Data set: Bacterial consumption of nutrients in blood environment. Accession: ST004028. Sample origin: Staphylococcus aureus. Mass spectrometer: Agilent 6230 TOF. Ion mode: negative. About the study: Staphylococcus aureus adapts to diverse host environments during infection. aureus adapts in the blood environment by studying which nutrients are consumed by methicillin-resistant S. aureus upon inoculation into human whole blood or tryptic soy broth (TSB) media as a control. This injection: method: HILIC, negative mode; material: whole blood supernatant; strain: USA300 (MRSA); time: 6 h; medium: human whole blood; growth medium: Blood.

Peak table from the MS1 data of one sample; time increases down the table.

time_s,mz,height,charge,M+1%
132,489.137,1.3e4,-,-
132,391.153,1.2e4,-,-
132,256.915,1.1e4,-,-
132,366.959,9.8e3,-,-
132,646.790,9.4e3,-,-
132,469.117,9.1e3,-,-
132,465.171,9.0e3,-,-
132,435.172,7.7e3,-,-
132,794.749,7.4e3,2,73
132,612.804,6.9e3,-,-
132,215.030,6.8e3,-,-
132,810.168,6.7e3,-,-
132,908.149,6.7e3,-,-
132,524.182,6.1e3,-,-
133,667.237,1.6e4,1,37
133,157.002,9.6e3,-,-
133,323.032,6.7e3,-,-
133,711.105,6.6e3,-,-
133,549.235,6.4e3,-,-
133,434.863,6.1e3,-,-
134,136.945,2.2e4,-,-
134,636.952,1.1e4,-,-
134,516.996,1.1e4,-,-
134,494.251,1.0e4,-,-
134,491.237,9.7e3,-,-
134,734.930,7.0e3,-,-
134,853.813,6.3e3,-,-
135,635.872,3.2e4,-,-
135,419.018,2.3e4,-,-
135,733.850,9.9e3,-,-
135,520.203,8.5e3,-,-
135,717.253,6.3e3,-,-
136,321.041,2.0e4,-,-
136,760.887,1.7e4,-,-
136,858.867,7.8e3,-,-
136,343.025,6.8e3,-,-
136,602.213,6.3e3,-,-
137,542.952,2.3e4,-,-
137,340.054,2.2e4,-,-
137,544.033,1.1e4,-,-
